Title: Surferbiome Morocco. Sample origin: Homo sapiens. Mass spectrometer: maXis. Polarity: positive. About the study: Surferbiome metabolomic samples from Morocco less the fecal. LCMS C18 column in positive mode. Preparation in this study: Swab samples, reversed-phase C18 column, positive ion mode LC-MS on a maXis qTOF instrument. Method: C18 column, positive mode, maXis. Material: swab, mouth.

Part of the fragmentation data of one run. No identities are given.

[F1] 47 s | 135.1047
# mass	I (%)
85.013	15
89.063	35
91.078	26
99.070	12
99.083	13
102.903	9
106.981	15
107.085	18
113.874	9
113.973	12
114.048	14
114.996	21
116.007	13
116.037	16
117.093	26
119.052	12
122.037	18
130.979	10
135.104	100

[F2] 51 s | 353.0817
# mass	I (%)
99.079	26
107.053	26
112.116	31
143.111	30
159.106	24
161.058	27
163.072	27
166.055	30
171.088	26
173.140	25
180.088	50
181.089	31
183.100	70
185.132	30
189.042	31
191.058	51
195.066	28
196.084	25
197.079	30
219.057	78
221.136	36
223.056	22
223.112	25
228.083	37
231.092	23
237.093	26
245.139	22
253.130	24
266.149	23
276.099	31
287.082	23
307.149	33
315.151	26
351.175	23
351.204	23
353.081	100

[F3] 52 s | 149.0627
# mass	I (%)
89.943	3
96.927	3
100.119	3
102.061	3
103.060	3
104.058	3
105.035	19
106.036	3
109.971	3
111.947	3
113.067	3
114.056	2
115.079	3
117.047	3
127.033	5
128.070	3
130.047	3
131.072	2
132.076	3
140.100	3
144.927	4
149.063	100

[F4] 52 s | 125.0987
# mass	I (%)
83.051	14
83.091	16
96.069	12
96.091	12
97.071	9
105.074	14
107.089	21
108.049	17
109.946	8
125.099	100

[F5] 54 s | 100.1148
# mass	I (%)
98.986	9
100.037	14
100.077	30
100.115	100

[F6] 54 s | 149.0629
# mass	I (%)
87.049	4
102.053	2
103.054	4
104.055	3
105.037	27
106.040	3
107.039	3
113.063	3
113.079	1
114.043	3
115.009	4
117.039	1
123.071	4
130.064	5
131.022	3
132.007	2
132.025	1
133.087	2
136.050	4
136.108	2
136.835	3
149.063	100

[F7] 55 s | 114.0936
# mass	I (%)
85.072	1
86.115	3
87.095	3
90.890	2
95.051	4
95.125	1
96.087	4
97.032	4
97.069	4
106.115	4
114.094	100

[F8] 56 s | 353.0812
# mass	I (%)
123.993	22
141.094	33
143.109	25
155.117	22
157.087	25
158.120	24
168.064	25
173.052	32
176.131	36
177.118	30
179.075	25
183.103	43
187.084	25
191.070	23
195.069	39
195.102	24
201.123	22
219.056	77
222.125	23
224.077	24
226.118	28
228.044	28
237.065	42
238.067	25
239.095	28
251.015	23
254.114	22
256.159	24
257.089	23
259.078	23
267.133	27
274.101	27
334.965	22
335.134	24
337.170	21
353.080	100

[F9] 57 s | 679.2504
# mass	I (%)
152.138	4
163.079	5
164.084	4
167.071	4
168.064	4
205.093	4
241.057	5
243.097	6
245.123	3
259.085	3
312.290	4
316.131	4
329.123	4
337.107	35
337.984	5
338.109	5
343.138	5
349.159	4
363.257	4
365.138	100
366.142	32
367.010	3
367.139	6
368.180	4
385.028	3
399.059	3
414.036	5
418.168	4
423.166	3
434.142	3
445.237	4
446.140	4
500.890	3
505.081	4
540.023	3
549.227	3

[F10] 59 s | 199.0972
# mass	I (%)
93.073	56
95.061	57
96.079	45
105.035	44
112.078	45
114.113	51
127.075	58
129.098	54
135.076	52
137.109	55
138.103	49
139.080	65
140.048	65
141.055	57
149.986	43
150.059	60
153.057	49
153.087	50
153.111	69
155.977	57
157.096	71
158.991	58
162.116	64
163.079	70
165.053	54
166.063	50
170.083	51
171.093	78
177.004	44
181.087	100
181.123	77
182.096	51
182.121	42
182.139	54
183.101	56
199.095	76

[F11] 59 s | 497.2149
# mass	I (%)
135.177	6
153.044	6
157.084	5
165.180	6
167.072	6
176.129	5
180.090	6
180.985	6
181.084	5
183.101	8
185.083	27
186.085	6
209.079	6
224.034	6
227.111	7
240.108	6
252.078	7
282.106	6
283.155	6
297.155	6
302.110	6
316.997	5
317.126	7
320.112	7
335.981	5
336.823	7
337.106	100
338.110	29
339.122	6
364.204	6
365.136	14
366.135	6
366.241	7
367.154	6
403.175	6
494.217	6

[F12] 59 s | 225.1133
# mass	I (%)
94.048	18
95.092	24
99.050	15
106.040	17
111.114	16
114.097	23
121.101	18
122.097	17
125.093	18
127.113	16
132.007	24
149.023	18
149.067	21
151.079	23
151.118	22
151.817	20
157.089	25
158.082	21
161.100	17
166.120	37
167.094	21
168.100	23
171.083	21
178.108	17
179.142	23
185.097	18
191.069	20
192.060	21
198.132	28
207.058	22
207.101	20
207.135	19
207.155	23
209.088	19
209.140	16
225.113	100

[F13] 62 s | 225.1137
# mass	I (%)
101.078	22
105.021	17
107.082	21
114.091	21
118.047	31
121.097	19
123.089	23
125.100	27
127.118	26
134.070	21
135.140	20
135.985	26
139.114	22
147.117	18
149.099	21
149.123	21
150.047	29
161.105	25
165.142	23
166.124	23
167.083	26
167.174	22
173.130	27
174.960	17
179.128	16
191.108	24
192.148	17
197.092	19
204.014	20
206.078	17
207.149	23
209.078	25
209.117	22
209.160	15
214.075	31
225.111	100

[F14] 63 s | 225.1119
# mass	I (%)
95.094	21
100.077	32
101.062	23
107.089	31
109.066	24
112.080	20
114.094	33
120.080	33
123.045	23
127.041	26
127.118	27
137.098	26
137.135	23
141.960	22
143.959	24
147.083	29
148.115	25
152.106	32
165.060	62
165.094	25
165.134	30
167.081	29
182.085	24
183.101	32
184.130	24
185.112	29
189.104	28
194.070	32
196.055	22
206.043	26
207.103	30
207.139	23
208.175	26
211.119	23
219.074	29
225.114	100

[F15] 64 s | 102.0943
# mass	I (%)
79.021	42
84.964	19
88.026	28
97.034	23
102.093	100

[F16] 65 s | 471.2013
# mass	I (%)
99.097	12
132.105	13
133.069	15
134.052	11
157.084	30
158.117	12
163.082	13
165.122	14
181.054	12
201.081	15
204.091	15
217.085	11
225.088	12
227.094	14
243.102	17
250.065	11
263.084	15
269.128	10
270.148	13
272.117	12
272.149	11
276.039	15
276.994	13
283.035	10
283.169	12
297.102	11
299.146	11
307.273	12
337.105	100
337.163	14
338.108	46
369.164	14
382.128	12
394.217	11
436.240	11
447.013	11

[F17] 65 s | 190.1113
# mass	I (%)
84.964	33
93.071	22
95.092	26
109.068	25
111.045	29
113.101	7
115.077	26
125.115	21
126.138	30
127.077	27
137.062	46
144.002	24
146.062	29
149.957	27
153.059	58
153.091	33
155.072	28
155.112	32
158.062	32
162.094	40
163.077	21
169.030	29
169.066	23
171.103	27
173.081	100
174.088	25
175.104	27
180.066	31
185.054	20
190.109	50

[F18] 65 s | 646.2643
# mass	I (%)
129.000	16
143.109	13
149.064	100
150.067	13
169.022	15
177.051	14
207.049	16
208.947	11
215.141	10
219.113	11
239.089	12
241.076	9
252.991	11
265.070	11
315.124	74
318.982	12
331.192	11
332.153	25
333.158	15
333.203	10
333.243	10
335.169	10
335.213	15
337.108	62
338.189	10
353.193	10
382.128	11
429.153	13
445.174	13
498.313	10
511.202	11
514.096	12
528.053	10
530.605	17
538.556	13
643.214	13

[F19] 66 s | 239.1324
# mass	I (%)
89.065	58
105.037	91
111.055	42
111.093	42
117.073	35
117.091	46
124.077	36
137.133	32
137.151	41
138.098	52
142.072	44
143.109	30
162.066	39
163.078	100
164.112	47
173.062	42
173.989	34
177.115	40
180.111	37
181.052	41
189.096	53
190.065	56
190.965	27
193.083	38
195.113	53
199.084	40
203.098	49
203.180	45
213.163	42
220.070	39
220.197	30
221.107	44
223.047	43
226.139	45
233.066	36
239.135	40

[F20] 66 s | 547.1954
# mass	I (%)
165.106	12
173.062	11
197.081	12
201.038	11
205.105	13
232.124	10
233.081	34
235.043	10
242.043	12
243.123	12
261.111	12
285.092	13
305.078	11
305.120	13
316.123	10
322.257	9
332.228	10
337.108	100
338.112	29
351.126	13
353.111	10
365.123	9
366.153	13
367.105	9
369.118	9
385.157	10
386.145	11
389.142	12
403.072	10
405.049	10
437.179	9
445.728	13
446.186	10
447.089	10
469.910	12
526.980	13

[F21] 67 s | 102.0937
# mass	I (%)
79.021	28
84.092	21
85.094	19
88.026	22
90.949	6
91.032	20
97.032	23
102.093	100

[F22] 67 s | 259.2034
# mass	I (%)
83.051	26
98.063	28
99.048	32
103.076	23
107.086	29
107.923	28
114.094	30
120.084	27
125.103	25
128.073	33
139.084	28
140.107	25
141.100	27
143.111	24
149.096	22
152.074	23
155.114	28
158.084	27
160.972	28
162.096	24
170.117	25
171.089	34
171.158	25
180.095	100
196.097	21
199.066	23
205.120	28
225.076	28
233.075	24
240.163	28
241.014	29
242.024	33
242.183	33
243.148	22
257.171	22
259.204	80

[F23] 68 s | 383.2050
# mass	I (%)
128.964	18
137.060	20
144.076	22
149.064	20
152.131	25
183.102	80
184.022	19
184.103	19
188.073	27
189.069	21
193.033	21
199.070	24
209.085	24
213.015	21
213.108	20
216.101	22
221.074	23
221.118	22
223.097	100
224.103	34
225.028	18
225.108	43
248.092	19
257.101	23
264.129	18
266.129	25
288.117	22
294.140	21
320.087	18
329.158	19
331.130	19
337.133	21
337.195	19
364.234	23
381.135	21
381.179	22

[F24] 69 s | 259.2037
# mass	I (%)
83.049	23
95.088	29
99.081	29
100.115	29
102.094	22
112.961	28
114.058	30
114.101	27
119.086	31
127.120	24
128.070	61
132.101	26
137.098	23
143.110	67
160.989	23
171.089	27
180.097	22
181.019	29
188.998	23
192.094	27
200.126	26
201.086	31
205.120	49
211.102	24
213.111	30
214.148	22
217.023	28
217.079	26
228.095	27
240.211	30
241.109	32
241.174	32
241.211	29
243.189	24
257.073	24
259.207	100

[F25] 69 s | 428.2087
# mass	I (%)
105.036	27
114.095	100
115.096	30
136.078	24
136.974	33
149.064	54
151.088	24
183.099	35
184.100	27
188.070	24
201.117	21
213.076	32
218.081	28
224.105	23
226.107	24
227.089	49
239.083	27
247.025	27
249.029	24
255.061	27
257.094	22
266.142	31
267.083	45
268.166	25
269.101	41
273.134	30
277.143	27
293.102	28
296.073	21
307.091	27
339.121	27
346.153	23
349.136	30
369.099	25
386.242	23
391.235	24

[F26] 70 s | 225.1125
# mass	I (%)
83.052	28
85.101	19
90.056	22
97.065	27
98.061	20
105.037	23
106.066	14
107.090	27
109.074	27
109.103	14
114.093	27
124.103	23
126.095	16
136.078	18
140.114	23
153.052	15
158.995	15
164.086	21
166.125	26
169.087	24
173.064	22
178.105	20
181.060	12
182.993	43
183.101	20
199.067	20
204.065	33
206.152	25
207.103	24
208.140	19
209.131	17
209.197	16
209.980	11
225.111	100

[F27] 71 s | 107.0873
# mass	I (%)
89.059	13
107.088	100

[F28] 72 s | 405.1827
# mass	I (%)
82.946	25
105.033	23
112.113	19
141.024	24
149.060	21
163.076	20
181.054	34
183.103	23
188.074	26
193.014	20
205.049	20
205.097	26
206.095	25
217.078	28
225.150	21
227.061	22
229.114	23
233.085	40
241.153	23
245.071	100
246.077	19
249.054	20
257.066	21
263.080	38
269.118	23
270.100	20
270.195	19
289.103	20
315.095	27
325.132	18
328.038	26
341.174	21
359.171	54
363.014	21
389.130	24
403.209	28

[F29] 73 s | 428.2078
# mass	I (%)
76.880	18
114.095	100
115.098	14
147.033	23
149.063	25
161.105	16
163.078	22
181.086	18
183.101	18
188.078	21
195.060	18
198.182	14
199.064	15
205.106	15
220.994	17
223.106	15
225.116	14
236.025	16
244.986	15
257.108	16
267.158	17
268.176	21
269.144	18
271.114	20
298.036	19
307.105	14
334.089	18
340.657	14
347.107	18
357.119	14
376.128	17
377.154	16
408.216	21
409.120	15
409.204	16
412.161	16

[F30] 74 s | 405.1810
# mass	I (%)
90.056	36
105.035	33
127.113	36
133.105	34
134.033	40
137.065	34
143.110	43
149.060	78
156.099	50
163.077	45
178.217	36
181.054	40
187.103	39
188.074	67
193.116	37
200.073	37
201.016	36
205.095	33
217.074	43
223.053	47
225.049	48
233.080	39
241.159	38
244.085	37
245.073	100
254.143	40
256.043	35
263.080	60
263.164	35
310.977	40
315.117	38
348.208	39
359.188	36
370.200	38
403.139	40
405.183	68
